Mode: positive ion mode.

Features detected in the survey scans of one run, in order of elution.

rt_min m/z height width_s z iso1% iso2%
15.29 715.156 1.8e1 4 - - -
15.29 714.624 1.4e1 6 - - -
15.29 207.018 1.2e1 3 - - -
15.30 608.565 5.5e1 7 - - -
15.30 592.231 3.3e1 4 - - -
15.30 653.628 1.4e1 5 - - -
15.31 101.076 6.8e1 26 - - -
15.31 568.147 6.3e1 3 1 53 -
15.31 562.482 6.2e1 6 - - -
15.31 372.079 6.1e1 3 - - -
15.31 562.083 5.6e1 4 - - -
15.31 554.138 4.6e1 3 - - -
15.31 615.208 4.3e1 4 - - -
15.31 508.456 3.9e1 15 - - -
15.31 572.469 3.6e1 15 - - -
15.31 558.476 2.6e1 6 - - -
15.31 642.553 2.4e1 3 - - -
15.31 539.507 2.2e1 4 - - -
15.31 690.620 2.1e1 3 - - -
15.31 613.602 1.5e1 5 - - -
15.31 522.466 4.9e1 12 - - -
15.31 508.448 4.1e1 7 - - -
15.31 574.490 3.8e1 5 - - -
15.31 617.533 1.8e1 6 - - -
15.31 499.460 1.3e1 3 - - -
15.31 244.879 1.2e1 4 - - -
15.32 313.262 6.0e1 7 - - -
15.32 622.570 5.0e1 4 - - -
15.32 577.514 2.9e1 5 - - -
15.32 183.961 1.6e1 6 - - -
15.32 497.451 1.6e1 5 - - -
15.32 967.486 1.4e1 4 - - -
15.33 664.612 3.1e1 4 - - -
15.33 600.361 2.5e1 4 - - -
15.33 422.313 2.4e1 4 - - -
15.33 559.456 1.5e1 7 - - -
15.34 588.508 3.8e1 4 - - -
15.34 521.453 1.6e1 6 - - -
15.34 504.422 1.5e1 6 - - -
15.34 113.970 1.5e1 4 - - -
15.35 383.249 4.8e1 5 - - -
15.35 494.422 3.5e1 5 - - -
15.35 284.899 3.5e1 8 - - -
15.35 700.604 2.2e1 2 - - -
15.35 651.588 2.1e1 3 - - -
15.36 622.583 5.5e1 11 - - -
15.36 606.545 4.7e1 13 - - -
15.36 636.591 4.4e1 8 - - -
15.36 635.574 3.9e1 11 - - -
15.36 101.013 3.1e1 17 - - -
15.36 167.988 1.8e1 6 - - -
15.36 554.373 1.4e1 5 - - -
15.36 696.578 1.3e1 4 - - -
15.37 427.275 7.1e1 11 - - -
15.37 576.504 6.1e1 12 - - -
15.37 548.478 6.0e1 17 1 34 -
15.37 692.551 3.6e1 3 - - -
15.37 607.536 3.0e1 9 - - -
15.37 542.524 2.6e1 10 - - -
15.37 715.130 1.8e1 5 - - -
15.37 215.122 1.3e1 3 - - -
15.37 243.876 6.7e1 9 - - -
15.37 531.238 5.0e1 8 - - -
15.37 603.522 2.0e1 3 - - -
15.37 519.440 1.9e1 5 - - -
15.37 540.392 1.7e1 5 - - -
15.38 524.487 6.5e1 4 - - -
15.38 510.474 5.7e1 3 - - -
15.38 568.531 3.8e1 4 - - -
15.38 556.521 1.7e1 4 - - -
15.38 702.618 1.6e1 5 - - -
15.38 495.425 1.3e1 6 - - -
15.39 618.543 5.4e1 17 - - -
15.39 582.548 4.0e1 6 - - -
15.39 544.451 2.2e1 4 - - -
15.39 615.529 1.7e1 7 - - -
15.39 101.972 1.6e1 4 - - -
15.39 273.156 1.5e1 5 - - -
15.39 157.085 1.2e1 5 - - -
15.40 567.520 3.7e1 12 - - -
15.40 630.540 3.2e1 9 - - -
15.40 733.381 2.9e1 2 - - -
15.40 600.503 2.7e1 6 - - -
15.40 478.411 1.4e1 5 - - -
15.40 703.626 1.2e1 3 - - -
15.41 634.581 4.8e1 4 - - -
15.41 575.496 2.6e1 5 - - -
15.41 515.324 2.4e1 6 - - -
15.41 509.456 2.2e1 4 - - -
15.41 110.022 2.0e1 13 - - -
15.42 524.477 5.7e1 20 - - -
15.42 594.548 5.2e1 2 - - -
15.42 648.585 4.2e1 5 - - -
15.42 512.479 4.2e1 13 - - -
15.42 616.522 3.4e1 3 - - -
15.42 480.423 2.5e1 4 - - -
15.42 656.542 1.9e1 5 - - -
15.42 117.964 1.9e1 4 - - -
15.42 441.293 1.3e1 3 - - -
15.42 552.499 6.9e1 15 - - -
15.42 646.574 4.2e1 6 - - -
15.42 644.562 3.9e1 6 - - -
15.42 690.621 2.6e1 4 - - -
15.42 273.162 2.2e1 6 - - -
15.42 715.157 2.1e1 6 - - -
15.43 580.543 6.6e1 7 - - -
15.43 733.396 4.2e1 5 - - -
15.43 666.611 3.3e1 7 - - -
15.43 658.581 3.0e1 3 - - -
15.43 468.418 1.8e1 5 - - -
15.43 244.882 1.7e1 5 - - -
15.43 612.612 1.4e1 5 - - -
15.44 592.538 6.6e1 10 - - -
15.44 596.564 5.0e1 6 - - -
15.44 165.990 3.9e1 11 - - -
15.44 607.545 3.3e1 4 - - -
15.44 146.981 2.8e1 8 - - -
15.44 765.407 2.0e1 10 - - -
15.44 103.962 2.0e1 27 - - -
15.44 689.625 1.6e1 10 - - -
15.44 136.027 1.4e1 6 - - -
15.45 562.492 6.5e1 21 - - -
15.45 383.257 6.5e1 8 - - -
15.45 522.464 5.6e1 16 - - -
15.45 560.471 4.9e1 27 - - -
15.45 427.268 3.2e1 4 - - -
15.45 138.981 2.2e1 10 - - -
15.45 927.155 1.9e1 13 - - -
15.46 534.469 5.2e1 5 - - -
15.46 496.453 4.3e1 8 - - -
15.46 223.981 4.1e1 5 - - -
15.46 245.873 3.1e1 5 - - -
15.46 337.255 2.8e1 13 - - -
15.46 746.678 1.2e1 4 - - -
15.47 531.227 4.7e1 7 - - -
15.47 595.544 3.2e1 4 - - -
15.47 482.430 3.1e1 9 - - -
15.47 700.611 2.3e1 6 - - -
15.47 511.474 2.3e1 5 - - -
15.47 597.565 2.1e1 6 - - -
15.47 716.148 1.4e1 4 - - -
15.47 101.074 7.0e1 11 - - -
15.47 665.638 2.2e1 4 - - -
15.47 679.631 2.1e1 4 - - -
15.47 716.637 1.8e1 10 - - -
15.47 532.223 1.7e1 3 - - -
15.48 531.237 4.5e1 7 - - -
15.48 633.564 3.4e1 5 - - -
15.48 567.529 3.2e1 6 - - -
15.48 569.546 2.6e1 7 - - -
15.48 669.542 1.5e1 6 - - -
15.48 454.409 1.3e1 6 - - -
15.49 610.575 5.1e1 9 - - -
15.49 609.561 3.3e1 10 - - -
15.49 484.458 2.9e1 11 - - -
15.49 647.574 2.8e1 6 - - -
15.50 525.484 3.5e1 6 - - -
15.50 591.530 3.4e1 5 - - -
15.50 628.532 3.0e1 5 - - -
15.50 182.188 1.6e1 10 - - -
15.50 286.898 1.4e1 4 - - -
15.51 334.295 6.1e1 5 - - -
15.51 664.605 4.1e1 4 - - -
15.51 577.510 3.6e1 8 - - -
15.51 142.994 3.5e1 12 - - -
15.51 601.497 2.3e1 2 - - -
15.51 686.590 2.2e1 5 - - -
15.51 626.606 2.2e1 5 - - -
15.52 140.993 7.0e1 6 - - -
15.52 594.549 6.3e1 7 - - -
15.52 510.458 5.0e1 8 1 35 -
15.52 624.589 4.9e1 11 - - -
15.52 638.603 4.1e1 4 - - -
15.52 441.282 3.8e1 3 - - -
15.52 674.594 3.8e1 8 - - -
15.52 686.610 2.4e1 5 - - -
15.53 427.280 3.2e1 6 - - -
15.53 642.551 2.8e1 3 - - -
15.53 688.609 2.6e1 5 - - -
15.53 500.482 1.8e1 5 - - -
15.53 634.581 5.9e1 6 - - -
15.53 574.487 4.5e1 6 - - -
15.53 534.458 3.9e1 7 - - -
15.53 563.493 3.7e1 14 - - -
15.53 637.593 3.1e1 6 - - -
15.53 492.415 2.2e1 12 - - -
15.53 699.603 1.8e1 4 - - -
15.53 493.427 1.2e1 3 - - -
15.54 243.878 6.4e1 17 - - -
15.54 223.984 3.3e1 4 - - -
15.54 561.473 2.6e1 2 - - -
15.54 585.579 1.8e1 4 - - -
15.54 631.522 1.6e1 4 - - -
15.55 550.492 7.6e1 21 1 57 -
15.55 578.518 7.1e1 18 - - -
15.55 536.484 6.8e1 5 - - -
15.55 596.572 5.0e1 13 - - -
15.55 472.456 1.3e1 7 - - -
15.56 606.550 6.6e1 9 - - -
15.56 482.439 3.0e1 5 - - -
